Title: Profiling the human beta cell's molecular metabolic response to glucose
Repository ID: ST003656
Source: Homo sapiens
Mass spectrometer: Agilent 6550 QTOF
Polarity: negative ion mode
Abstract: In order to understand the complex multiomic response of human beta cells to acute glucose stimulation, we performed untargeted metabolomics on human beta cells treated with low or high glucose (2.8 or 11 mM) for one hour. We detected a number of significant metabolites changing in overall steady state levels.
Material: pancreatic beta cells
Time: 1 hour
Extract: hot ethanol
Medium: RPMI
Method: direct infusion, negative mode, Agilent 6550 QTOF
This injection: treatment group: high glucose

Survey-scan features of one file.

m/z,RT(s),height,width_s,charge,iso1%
833.516,33,3.7e4,8,-,-
866.584,33,3.6e4,10,1,50
840.568,33,3.6e4,10,-,-
328.058,33,3.6e4,9,-,-
738.511,33,3.5e4,9,-,-
180.934,33,3.4e4,4,-,-
714.506,33,3.2e4,9,-,-
834.521,33,3.2e4,9,-,-
994.651,33,3.2e4,6,-,-
656.571,33,3.2e4,6,-,-
851.679,33,3.2e4,4,-,-
721.564,33,3.2e4,10,-,-
218.103,33,3.1e4,9,-,-
540.052,33,3.1e4,4,-,-
654.558,33,3.0e4,6,-,-
214.048,33,2.9e4,12,-,-
757.251,33,2.9e4,7,-,-
882.695,33,2.8e4,4,-,-
996.665,33,2.8e4,7,-,-
1022.682,33,2.7e4,7,-,-
812.539,33,2.6e4,9,-,-
207.081,33,2.4e4,10,-,-
927.536,33,2.4e4,9,1,76
331.093,33,2.3e4,10,-,-
728.556,33,2.3e4,9,-,-
718.537,33,2.2e4,9,-,-
831.672,33,2.2e4,3,-,-
172.036,33,2.1e4,10,-,-
193.065,33,2.1e4,10,-,-
890.582,33,2.1e4,9,-,-
167.043,33,2.0e4,9,-,-
808.515,33,2.0e4,9,-,-
570.464,33,1.9e4,9,-,-
656.304,33,1.9e4,8,-,-
665.123,33,1.9e4,8,-,-
720.496,33,1.9e4,9,-,-
634.324,33,1.9e4,8,-,-
687.543,33,1.8e4,9,-,-
814.553,33,1.7e4,10,-,-
880.539,33,1.7e4,9,-,-
